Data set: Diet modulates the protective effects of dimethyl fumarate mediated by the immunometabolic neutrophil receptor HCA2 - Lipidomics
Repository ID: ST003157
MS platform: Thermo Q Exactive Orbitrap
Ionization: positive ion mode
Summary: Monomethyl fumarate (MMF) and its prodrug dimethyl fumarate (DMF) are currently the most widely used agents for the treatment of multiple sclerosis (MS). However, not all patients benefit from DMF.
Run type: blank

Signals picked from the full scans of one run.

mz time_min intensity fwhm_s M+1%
387.161 1.98 2.2e4 10 -
741.252 1.98 2.2e4 10 38
369.084 1.98 2.1e4 11 -
581.370 2.01 7.5e4 10 27
334.234 2.01 3.7e4 11 23
521.104 2.01 3.5e4 13 22
379.112 2.01 3.4e4 11 -
512.284 2.01 2.2e4 13 -
505.182 2.01 2.2e4 13 29
441.083 2.01 2.1e4 11 -
511.193 2.06 1.1e5 11 30
343.131 2.06 3.5e4 11 21
506.238 2.06 3.4e4 13 31
478.321 2.08 6.1e4 13 31
321.242 2.08 3.5e4 13 24
365.135 2.10 2.5e4 11 24
305.247 2.12 1.4e5 10 20
367.107 2.12 2.4e4 10 20
293.174 2.12 2.4e4 11 23
336.250 2.17 6.7e4 11 23
371.326 2.24 1.5e5 11 23
268.263 2.24 7.8e4 11 17
393.308 2.24 6.3e4 11 25
355.152 2.24 5.7e4 10 17
370.212 2.26 2.5e4 12 -
383.204 2.29 7.5e4 11 22
300.289 2.29 6.1e4 10 20
752.516 2.29 3.1e4 11 40
708.490 2.29 2.9e4 11 37
398.173 2.29 2.9e4 11 -
349.141 2.29 2.3e4 11 25
357.147 2.31 1.5e5 14 20
425.134 2.31 3.2e4 12 20
664.463 2.31 3.1e4 11 36
493.122 2.31 2.1e4 14 23
318.240 2.33 6.8e4 21 18
301.141 2.33 5.3e4 11 17
620.437 2.33 2.6e4 10 32
281.172 2.33 2.1e4 11 -
332.331 2.36 2.4e4 11 27
399.178 2.38 9.2e4 11 18
411.093 2.38 7.7e4 12 29
577.384 2.40 6.3e4 18 30
325.321 2.40 2.1e4 13 25
258.278 2.45 3.4e4 11 18
319.283 2.45 2.2e4 12 18
443.204 2.47 9.0e4 11 20
317.208 2.49 2.4e4 9 -
363.309 2.52 7.7e4 11 25
487.230 2.52 5.4e4 11 20
460.292 2.52 5.0e4 11 20
380.336 2.52 3.0e4 11 24
407.335 2.54 5.3e4 10 23
281.294 2.54 4.9e4 11 25
468.388 2.56 2.5e5 12 28
424.362 2.56 1.1e5 9 26
326.377 2.56 9.9e4 12 21
548.345 2.56 9.7e4 10 26
504.319 2.56 8.6e4 9 20
531.256 2.56 4.2e4 12 29
475.131 2.56 4.0e4 10 16
473.343 2.56 3.9e4 12 25
429.317 2.56 3.5e4 10 25
776.570 2.56 2.4e4 14 -
512.414 2.58 2.1e5 10 28
339.156 2.58 2.0e5 10 15
556.440 2.58 1.4e5 12 33
425.213 2.58 9.9e4 9 26
600.466 2.58 8.1e4 12 37
592.370 2.58 7.8e4 10 33
644.492 2.58 6.9e4 13 34
636.397 2.58 6.2e4 12 36
380.183 2.58 4.7e4 10 23
407.143 2.58 4.4e4 10 21
732.544 2.58 4.4e4 12 36
724.449 2.58 3.6e4 9 39
451.361 2.58 3.3e4 10 27
655.324 2.58 3.2e4 8 42
575.282 2.58 2.7e4 10 23
397.115 2.58 2.4e4 9 -
680.423 2.60 6.1e4 10 31
688.518 2.60 5.8e4 12 41
854.581 2.60 4.7e4 12 46
687.329 2.60 4.2e4 8 30
658.472 2.60 2.3e4 10 -
439.148 2.62 3.8e4 14 29
507.136 2.62 2.7e4 14 -
371.161 2.64 1.7e5 16 20
412.188 2.64 5.8e4 13 24
766.528 2.67 1.0e5 10 45
810.555 2.67 7.6e4 13 44
520.338 2.67 4.4e4 10 43
570.419 2.67 2.7e4 9 -
722.502 2.69 1.3e5 10 40
464.312 2.69 9.8e4 10 29
678.476 2.69 9.8e4 12 38
634.451 2.69 9.2e4 11 30
320.255 2.69 5.4e4 17 18
355.367 2.69 2.5e4 9 -
504.304 2.71 1.7e5 10 28
445.231 2.71 8.0e4 10 24
423.187 2.71 2.2e4 13 -
572.292 2.71 2.1e4 9 -
604.229 2.73 3.1e4 9 -
590.425 2.76 5.8e4 9 34
302.937 2.76 3.1e4 69 -
546.399 2.80 5.2e4 12 38
341.351 2.80 4.9e4 11 28
440.276 2.80 2.8e4 9 25
502.372 2.82 4.2e4 9 32
458.346 2.84 2.4e4 10 -
402.356 2.87 4.0e4 11 33
529.381 2.87 2.4e4 8 43
664.428 2.89 1.2e5 12 35
514.376 2.89 2.3e4 12 -
996.701 2.91 2.7e4 11 50
952.675 2.94 6.2e4 11 46
637.425 2.94 4.1e4 9 19
485.355 2.94 3.5e4 11 62
507.368 2.94 2.9e4 11 55
319.259 2.94 2.9e4 44 -
908.649 2.96 1.1e5 11 48
619.443 2.96 6.8e4 15 39
383.182 2.96 4.3e4 11 19
702.498 2.96 2.5e4 9 41
463.341 2.98 4.8e4 9 67
441.328 2.98 4.0e4 8 52
897.464 2.98 2.8e4 11 -
864.623 3.00 2.1e5 9 50
296.293 3.00 4.9e4 11 -
299.257 3.00 3.7e4 12 -
426.335 3.00 2.9e4 9 -
455.213 3.00 2.8e4 9 -
432.815 3.00 2.4e4 8 -
901.417 3.00 2.1e4 8 -
399.356 3.02 1.3e5 11 19
341.107 3.02 5.7e4 12 12
426.203 3.02 5.4e4 14 -
386.180 3.02 3.7e4 16 -
614.445 3.02 3.1e4 9 -
878.638 3.02 3.0e4 13 -
322.076 3.02 2.6e4 10 -
658.472 3.02 2.4e4 12 40
521.151 3.02 2.2e4 9 -
485.110 3.05 2.1e5 10 36
371.099 3.05 8.0e4 11 -
421.338 3.05 6.4e4 10 23
896.461 3.05 6.4e4 11 -
695.410 3.05 5.6e4 11 50
299.060 3.05 4.1e4 12 -
357.346 3.05 4.0e4 8 -
355.068 3.05 4.0e4 12 -
562.308 3.05 3.9e4 14 -
256.262 3.05 3.1e4 8 -
445.118 3.05 2.9e4 12 -
614.481 3.07 8.2e4 15 -
526.393 3.07 5.3e4 11 -
570.419 3.07 3.9e4 11 -
549.316 3.07 3.6e4 11 -
385.176 3.09 1.6e5 16 -
526.429 3.09 1.4e5 13 -
438.340 3.09 7.3e4 10 -
482.366 3.09 7.2e4 10 -
393.296 3.09 6.7e4 104 -
372.251 3.09 5.4e4 10 -
715.517 3.09 5.0e4 7 -
251.045 3.09 4.4e4 10 -
453.164 3.09 4.1e4 15 -
834.611 3.09 4.0e4 15 -
297.278 3.09 2.9e4 57 -
749.323 3.09 2.8e4 5 -
922.664 3.09 2.7e4 14 -
685.202 3.09 2.3e4 16 -
611.183 3.09 2.3e4 19 -
316.952 3.09 2.2e4 68 -
371.314 3.09 2.2e4 20 -
438.376 3.12 1.0e5 11 28
570.454 3.12 1.0e5 15 44
671.491 3.12 9.8e4 8 30
746.559 3.12 7.3e4 11 -
790.585 3.12 6.1e4 12 52
434.324 3.12 5.2e4 8 43
257.302 3.12 4.9e4 65 -
659.510 3.12 3.5e4 8 -
507.270 3.12 2.8e4 5 -
333.275 3.12 2.8e4 23 -
482.403 3.14 1.3e5 11 36
627.465 3.14 9.7e4 7 -
702.533 3.14 8.4e4 11 31
490.327 3.14 7.7e4 8 -
250.179 3.14 5.3e4 7 -
408.395 3.14 4.8e4 5 -
427.207 3.16 1.3e5 7 -
667.287 3.41 2.1e5 7 -
540.443 3.41 1.4e5 7 -
631.237 3.43 1.9e5 4 -
336.324 3.43 6.2e4 6 -
654.329 3.45 1.5e5 8 -
620.398 3.45 8.4e4 4 -
374.301 3.48 1.7e5 8 27
